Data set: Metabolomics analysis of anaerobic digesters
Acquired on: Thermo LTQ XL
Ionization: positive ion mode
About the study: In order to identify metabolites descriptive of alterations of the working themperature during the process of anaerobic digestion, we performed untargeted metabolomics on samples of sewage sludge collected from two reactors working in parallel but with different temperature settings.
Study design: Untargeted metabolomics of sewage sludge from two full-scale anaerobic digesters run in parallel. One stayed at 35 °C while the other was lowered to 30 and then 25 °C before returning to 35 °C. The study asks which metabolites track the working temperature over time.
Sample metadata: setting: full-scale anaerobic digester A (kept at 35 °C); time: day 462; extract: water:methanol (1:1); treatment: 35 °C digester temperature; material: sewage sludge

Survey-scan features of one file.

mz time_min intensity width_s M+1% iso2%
268.098 21.32 4.7e4 7 - -
158.012 21.32 2.6e4 54 - -
553.209 21.33 8.6e3 9 - -
449.219 21.35 1.1e4 7 - -
164.091 21.35 9.0e3 16 - -
74.096 21.36 1.7e5 37 - -
81.987 21.36 2.3e4 34 - -
267.172 21.36 1.0e4 20 - -
98.975 21.36 1.0e4 9 - -
463.302 21.38 1.0e4 18 - -
146.093 21.39 2.6e4 5 - -
309.098 21.39 1.1e4 6 - -
164.115 21.41 4.6e4 23 - -
289.113 21.42 1.4e4 22 - -
114.091 21.44 1.7e4 32 - -
164.132 21.44 9.5e3 19 - -
286.106 21.45 2.9e4 14 - -
164.123 21.45 1.6e4 23 - -
164.088 21.45 1.0e4 30 - -
164.049 21.47 2.5e4 181 - -
158.985 21.47 8.1e3 52 - -
326.067 21.48 1.8e4 17 - -
325.069 21.48 1.5e4 9 - -
192.141 21.50 8.0e4 33 12 -
286.107 21.50 2.9e4 18 - -
146.094 21.50 2.2e4 13 - -
260.044 21.50 9.6e3 6 - -
195.087 21.51 9.0e3 11 - -
81.044 21.51 8.8e3 44 - -
64.015 21.53 2.5e5 16 - -
286.100 21.53 1.4e4 29 - -
180.105 21.53 8.6e3 10 - -
224.128 21.53 7.6e3 13 - -
83.060 21.54 1.2e4 10 - -
267.172 21.57 7.7e3 20 - -
268.103 21.59 2.4e4 70 - -
309.098 21.59 1.2e4 10 - -
406.202 21.59 9.1e3 8 - -
243.287 21.59 8.9e3 50 - -
286.129 21.60 1.1e4 14 - -
310.091 21.63 8.5e3 17 - -
114.091 21.65 2.0e4 37 - -
96.921 21.65 8.2e3 23 - -
164.136 21.65 7.6e3 7 - -
130.159 21.66 3.4e5 4 - -
146.094 21.66 3.4e4 4 - -
112.896 21.66 1.2e4 19 - -
302.305 21.66 1.1e4 6 - -
400.000 21.68 8.0e3 6 - -
286.125 21.69 1.2e4 12 - -
164.132 21.69 9.4e3 8 - -
286.107 21.71 3.8e4 7 - -
59.059 21.71 2.3e4 7 - -
269.101 21.71 9.2e3 14 - -
214.083 21.71 7.8e3 20 - -
64.015 21.72 2.3e5 12 - -
325.073 21.72 3.1e4 10 - -
458.347 21.72 1.2e4 23 - -
384.082 21.72 1.2e4 38 - -
155.154 21.72 8.1e3 22 - -
60.044 21.74 3.7e5 12 - -
288.117 21.74 2.2e4 14 - -
306.264 21.74 1.1e4 14 - -
193.144 21.74 7.9e3 16 - -
309.099 21.75 1.3e4 11 - -
98.975 21.75 9.4e3 23 - -
166.116 21.77 1.4e4 35 - -
164.089 21.77 9.8e3 24 - -
553.207 21.77 9.1e3 15 - -
60.057 21.77 9.0e3 26 - -
286.095 21.78 1.1e4 8 - -
192.141 21.81 6.1e4 5 - -
166.114 21.81 2.5e4 103 - -
326.065 21.81 1.6e4 7 - -
123.091 21.83 3.3e5 5 - -
325.073 21.86 2.5e4 14 - -
164.080 21.86 2.0e4 5 - -
60.044 21.87 3.6e5 5 - -
164.132 21.87 9.8e3 15 - -
164.123 21.89 1.4e4 24 - -
419.276 21.89 1.2e4 6 - -
166.106 21.90 3.0e5 9 - -
164.093 21.90 1.6e4 16 - -
406.202 21.90 7.8e3 14 - -
345.170 21.92 9.7e3 13 - -
164.107 21.93 1.3e5 15 - -
164.140 21.93 2.3e4 19 - -
286.097 21.93 1.1e4 8 - -
286.128 21.93 1.1e4 14 - -
269.101 21.93 8.0e3 33 - -
288.117 21.95 2.1e4 25 - -
286.099 21.95 1.1e4 9 - -
123.091 21.96 3.4e5 10 - -
447.641 21.96 1.0e4 20 - -
60.044 21.99 3.7e5 6 - -
164.140 21.99 2.5e4 9 - -
164.080 22.01 2.5e4 8 - -
286.106 22.01 2.4e4 34 - -
164.106 22.02 1.2e5 11 - -
163.133 22.02 8.5e3 21 - -
164.114 22.04 1.0e5 16 - -
146.093 22.04 3.1e4 8 - -
286.099 22.04 1.0e4 5 - -
151.096 22.04 8.7e3 36 - -
64.015 22.05 2.4e5 16 - -
326.068 22.05 1.8e4 10 - -
455.348 22.05 8.3e3 14 - -
309.099 22.08 1.0e4 17 - -
104.107 22.08 9.3e3 22 - -
390.357 22.08 9.2e3 5 - -
222.152 22.08 8.4e3 25 - -
192.141 22.10 7.3e4 100 9 -
370.295 22.10 1.0e4 90 - -
123.091 22.11 3.4e5 5 5 -
124.087 22.13 8.2e3 8 - -
286.130 22.16 9.2e3 18 - -
96.921 22.16 9.0e3 17 - -
164.130 22.16 8.6e3 27 - -
164.134 22.18 8.8e3 27 - -
60.044 22.19 3.6e5 6 - -
267.172 22.19 9.0e3 15 - -
114.091 22.21 2.0e4 14 - -
146.099 22.21 1.7e4 20 - -
166.106 22.22 3.2e5 23 - -
325.073 22.24 3.0e4 14 - -
286.099 22.25 1.3e4 25 - -
164.136 22.25 1.1e4 4 - -
182.031 22.25 7.7e3 27 - -
165.107 22.27 2.5e4 57 - -
164.140 22.27 1.2e4 13 - -
74.096 22.28 1.5e5 38 - -
345.170 22.28 9.4e3 11 - -
123.091 22.30 3.1e5 18 - -
105.042 22.30 1.0e4 51 - -
117.113 22.30 9.4e3 25 - -
81.044 22.30 8.1e3 8 - -
288.117 22.31 1.9e4 8 - -
98.975 22.31 7.9e3 19 - -
164.171 22.33 2.6e4 108 - -
83.060 22.33 1.0e4 40 - -
164.106 22.34 1.1e5 14 - -
286.121 22.34 2.7e4 39 - -
326.068 22.34 2.1e4 45 - -
146.093 22.34 1.9e4 18 - -
286.107 22.36 2.7e4 34 - -
114.091 22.36 2.0e4 25 - -
81.987 22.36 1.8e4 17 - -
164.106 22.37 1.0e5 11 - -
553.207 22.37 8.9e3 37 - -
479.275 22.37 8.6e3 10 - -
502.373 22.39 8.1e3 23 - -
146.094 22.42 2.6e4 5 - -
593.201 22.42 1.0e4 34 - -
163.132 22.42 8.8e3 9 - -
60.044 22.43 3.6e5 5 - -
256.938 22.43 8.1e3 5 - -
130.159 22.45 3.1e5 31 - -
288.117 22.45 1.6e4 14 - -
112.895 22.45 1.3e4 29 - -
286.127 22.45 1.1e4 40 - -
81.044 22.45 9.2e3 5 - -
326.065 22.46 2.2e4 24 - -
79.989 22.48 3.7e5 4 - -
60.044 22.48 3.2e5 4 - -
268.096 22.48 3.4e4 5 - -
406.202 22.49 8.8e3 25 - -
166.106 22.51 2.8e5 8 - -
164.140 22.52 1.8e4 13 - -
263.178 22.52 7.7e3 24 - -
286.099 22.55 1.2e4 14 - -
345.170 22.55 8.4e3 37 - -
60.044 22.57 3.5e5 6 - -
117.113 22.57 1.2e4 5 - -
399.999 22.58 9.1e3 15 - -
146.094 22.60 1.8e4 6 - -
164.101 22.61 2.2e4 7 - -
164.090 22.61 1.0e4 21 - -
100.112 22.61 7.9e3 14 - -
164.106 22.63 7.6e4 8 - -
164.079 22.63 1.9e4 6 - -
288.117 22.64 1.8e4 8 - -
60.044 22.66 3.6e5 7 - -
289.113 22.66 1.3e4 19 - -
218.033 22.66 9.8e3 12 - -
81.044 22.66 8.5e3 15 - -
325.073 22.67 2.6e4 35 - -
64.015 22.69 2.2e5 34 - -
118.086 22.69 5.2e4 34 - -
364.091 22.69 2.5e4 56 - -
146.093 22.69 1.9e4 28 - -
390.357 22.69 8.9e3 10 - -
222.152 22.69 8.3e3 11 - -
77.004 22.70 1.2e4 10 - -
309.098 22.70 1.1e4 8 - -
114.892 22.70 8.0e3 9 - -
60.044 22.73 3.5e5 7 - -
164.085 22.73 8.3e3 27 - -
406.202 22.75 1.0e4 9 - -
212.086 22.76 2.1e4 34 - -
120.966 22.76 9.4e3 8 - -
